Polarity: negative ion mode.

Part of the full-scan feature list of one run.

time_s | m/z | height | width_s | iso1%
44 | 272.959 | 1.1e3 | 4 | -
44 | 288.937 | 9.5e2 | 5 | 27
44 | 418.897 | 7.2e2 | 4 | 22
44 | 304.916 | 6.0e2 | 5 | -
44 | 273.964 | 4.5e2 | 5 | -
44 | 146.962 | 1.4e2 | 5 | -
44 | 130.983 | 7.8e1 | 5 | -
45 | 174.956 | 4.5e2 | 6 | -
46 | 158.978 | 5.1e2 | 6 | -
54 | 565.052 | 1.4e2 | 10 | -
55 | 728.221 | 3.6e2 | 5 | -
55 | 243.902 | 1.2e2 | 4 | -
56 | 404.106 | 1.6e3 | 3 | -
56 | 341.110 | 1.2e3 | 3 | -
56 | 342.120 | 2.3e2 | 4 | -
57 | 436.042 | 2.4e3 | 9 | -
57 | 438.046 | 6.2e2 | 8 | -
57 | 637.189 | 2.3e2 | 3 | -
57 | 536.997 | 1.9e2 | 5 | -
57 | 913.068 | 9.2e1 | 6 | -
57 | 603.014 | 5.8e1 | 9 | -
57 | 575.008 | 4.1e1 | 6 | -
58 | 133.013 | 6.2e2 | 12 | -
58 | 437.052 | 5.7e2 | 7 | -
58 | 115.004 | 2.8e2 | 12 | -
58 | 608.025 | 2.3e2 | 5 | -
58 | 571.974 | 1.5e2 | 6 | -
58 | 573.975 | 3.9e1 | 5 | -
60 | 344.939 | 2.5e1 | 13 | -
61 | 251.932 | 4.4e1 | 10 | -
61 | 835.944 | 3.3e1 | 4 | -
62 | 625.983 | 8.6e1 | 6 | -
62 | 344.943 | 3.4e1 | 8 | -
62 | 253.928 | 2.9e1 | 8 | -
62 | 799.962 | 2.2e1 | 7 | -
62 | 112.989 | 1.7e1 | 16 | -
63 | 215.910 | 3.8e1 | 8 | -
64 | 348.941 | 2.4e1 | 11 | -
65 | 216.905 | 7.5e1 | 8 | -
65 | 360.915 | 5.2e1 | 10 | -
65 | 693.100 | 2.3e1 | 6 | -
65 | 300.950 | 2.3e1 | 7 | -
65 | 408.789 | 2.3e1 | 11 | -
65 | 392.917 | 2.2e1 | 11 | -
65 | 137.012 | 1.8e1 | 10 | -
65 | 401.788 | 1.6e1 | 9 | -
66 | 503.166 | 2.2e2 | 8 | 18
66 | 322.961 | 6.7e1 | 10 | -
66 | 214.905 | 6.1e1 | 10 | -
66 | 213.906 | 5.3e1 | 13 | -
66 | 210.908 | 3.8e1 | 14 | -
66 | 218.907 | 3.3e1 | 12 | -
66 | 260.899 | 3.2e1 | 7 | -
66 | 304.958 | 3.2e1 | 8 | -
66 | 257.896 | 2.7e1 | 7 | -
66 | 401.794 | 2.4e1 | 7 | -
66 | 447.841 | 2.2e1 | 7 | -
66 | 254.902 | 2.2e1 | 8 | -
66 | 532.883 | 2.1e1 | 8 | -
67 | 637.198 | 5.4e1 | 9 | -
67 | 212.907 | 3.7e1 | 10 | -
67 | 402.789 | 3.2e1 | 14 | -
67 | 404.788 | 2.8e1 | 9 | -
67 | 400.786 | 2.7e1 | 7 | -
67 | 324.953 | 2.5e1 | 9 | -
67 | 405.792 | 2.3e1 | 11 | -
67 | 375.870 | 2.2e1 | 9 | -
67 | 146.901 | 2.0e1 | 23 | -
68 | 488.806 | 2.9e1 | 13 | -
69 | 248.942 | 3.9e1 | 26 | -
70 | 160.897 | 4.4e1 | 10 | -
71 | 247.939 | 1.7e1 | 13 | -
74 | 158.894 | 2.7e1 | 14 | -
75 | 159.897 | 4.2e1 | 12 | -
77 | 423.035 | 2.4e2 | 3 | -
78 | 137.009 | 1.9e1 | 8 | -
79 | 422.031 | 2.0e2 | 9 | -
79 | 337.083 | 5.5e1 | 5 | -
82 | 246.940 | 3.1e1 | 33 | -
83 | 247.944 | 2.2e1 | 12 | -
83 | 306.797 | 2.2e1 | 7 | -
85 | 137.011 | 2.0e1 | 8 | -
86 | 306.083 | 2.1e2 | 8 | -
86 | 272.091 | 6.1e1 | 6 | -
86 | 254.080 | 2.6e1 | 3 | -
86 | 129.020 | 2.5e1 | 5 | -
86 | 430.959 | 2.5e1 | 7 | -
87 | 306.078 | 2.5e2 | 8 | -
87 | 799.052 | 6.0e1 | 5 | -
87 | 404.953 | 5.5e1 | 11 | -
87 | 316.897 | 5.2e1 | 6 | -
87 | 463.797 | 2.2e1 | 8 | -
87 | 457.800 | 1.7e1 | 6 | -
88 | 683.996 | 2.8e2 | 4 | -
88 | 111.010 | 1.4e2 | 5 | -
88 | 312.907 | 7.2e1 | 9 | -
88 | 402.949 | 6.1e1 | 4 | -
88 | 404.947 | 5.7e1 | 6 | -
88 | 406.954 | 5.4e1 | 9 | -
88 | 461.797 | 5.1e1 | 4 | -
88 | 161.896 | 4.3e1 | 61 | -
88 | 462.804 | 3.1e1 | 4 | -
88 | 403.951 | 3.0e1 | 7 | -
89 | 437.056 | 1.8e3 | 5 | -
89 | 438.047 | 1.7e3 | 5 | 21
89 | 436.556 | 7.6e2 | 4 | -
89 | 911.055 | 3.6e2 | 6 | -
89 | 372.048 | 2.1e2 | 3 | -
89 | 680.991 | 1.2e2 | 4 | -
89 | 560.926 | 1.0e2 | 6 | -
89 | 315.903 | 5.9e1 | 11 | -
89 | 359.944 | 2.1e1 | 7 | -
90 | 491.966 | 1.4e2 | 7 | -
90 | 537.973 | 1.0e2 | 4 | -
90 | 493.964 | 6.6e1 | 4 | -
90 | 685.982 | 6.5e1 | 7 | -
90 | 559.922 | 5.6e1 | 5 | -
90 | 439.854 | 3.8e1 | 7 | -
92 | 248.943 | 3.8e1 | 5 | -
93 | 302.795 | 2.2e1 | 7 | -
94 | 143.904 | 1.5e1 | 8 | -
96 | 160.894 | 6.2e1 | 86 | -
96 | 156.896 | 5.3e1 | 67 | -
96 | 572.881 | 4.6e1 | 6 | -
96 | 402.787 | 2.2e1 | 5 | -
96 | 196.958 | 2.0e1 | 7 | -
97 | 515.954 | 3.5e2 | 6 | 20
97 | 115.004 | 2.7e2 | 6 | 6
97 | 404.945 | 2.1e2 | 6 | -
97 | 690.893 | 1.2e2 | 8 | -
97 | 445.946 | 9.5e1 | 5 | -
97 | 692.889 | 9.2e1 | 6 | 37
97 | 571.871 | 7.4e1 | 6 | -
97 | 258.898 | 6.9e1 | 7 | -
97 | 254.899 | 6.1e1 | 8 | -
97 | 395.944 | 4.6e1 | 7 | -
97 | 259.897 | 4.5e1 | 8 | -
97 | 573.870 | 4.4e1 | 6 | -
97 | 154.967 | 2.9e1 | 7 | -
97 | 513.961 | 2.9e1 | 4 | -
97 | 170.923 | 2.9e1 | 7 | -
97 | 244.944 | 2.9e1 | 5 | -
97 | 430.833 | 2.9e1 | 5 | -
97 | 240.873 | 1.7e1 | 7 | -
97 | 405.788 | 1.6e1 | 8 | -
98 | 402.950 | 4.3e2 | 7 | -
98 | 286.937 | 1.5e2 | 8 | -
98 | 400.950 | 9.9e1 | 7 | -
98 | 260.898 | 9.7e1 | 6 | -
98 | 257.899 | 5.9e1 | 8 | -
98 | 242.947 | 5.7e1 | 8 | -
98 | 246.942 | 3.8e1 | 10 | -
98 | 688.896 | 2.7e1 | 6 | -
98 | 576.877 | 2.6e1 | 6 | -
98 | 325.937 | 2.3e1 | 7 | -
98 | 172.921 | 2.3e1 | 6 | -
99 | 159.895 | 6.0e1 | 35 | -
99 | 284.936 | 6.0e1 | 7 | -
99 | 406.943 | 5.3e1 | 9 | -
99 | 689.886 | 2.1e1 | 6 | -
100 | 443.834 | 1.7e1 | 6 | -
100 | 316.819 | 1.6e1 | 5 | -
101 | 146.900 | 1.9e1 | 24 | -
104 | 304.787 | 2.2e1 | 8 | -
104 | 305.788 | 1.9e1 | 19 | -
105 | 250.947 | 3.8e1 | 31 | -
108 | 248.940 | 3.5e1 | 12 | -
108 | 438.046 | 2.1e1 | 6 | -
109 | 302.793 | 2.3e1 | 15 | -
109 | 143.903 | 1.9e1 | 4 | -
111 | 611.153 | 9.2e1 | 9 | 28
111 | 667.056 | 1.9e1 | 10 | -
117 | 144.901 | 2.2e1 | 7 | -
118 | 450.061 | 1.3e3 | 5 | 22
118 | 647.209 | 7.0e1 | 5 | -
118 | 551.989 | 3.6e1 | 4 | -
119 | 250.945 | 3.3e1 | 6 | -
125 | 137.010 | 2.0e1 | 40 | -
125 | 247.947 | 1.8e1 | 11 | -
125 | 611.145 | 1.8e1 | 10 | -
127 | 246.937 | 2.8e1 | 9 | -
127 | 140.903 | 1.6e1 | 7 | -
128 | 306.786 | 1.8e1 | 6 | -
132 | 248.941 | 3.3e1 | 12 | -
133 | 246.941 | 3.4e1 | 64 | -
135 | 250.949 | 3.5e1 | 9 | -
137 | 250.945 | 3.7e1 | 9 | -
138 | 161.894 | 3.8e1 | 12 | -
138 | 144.899 | 2.0e1 | 31 | -
139 | 304.786 | 2.3e1 | 8 | -
139 | 143.901 | 2.0e1 | 35 | -
140 | 246.938 | 3.1e1 | 9 | -
141 | 248.944 | 3.9e1 | 59 | -
141 | 305.789 | 2.1e1 | 17 | -
142 | 247.945 | 1.8e1 | 8 | -
143 | 302.787 | 2.0e1 | 11 | -
144 | 137.011 | 2.2e1 | 24 | -
147 | 250.947 | 2.9e1 | 10 | -
149 | 161.897 | 3.3e1 | 11 | -
150 | 146.936 | 1.6e1 | 6 | -
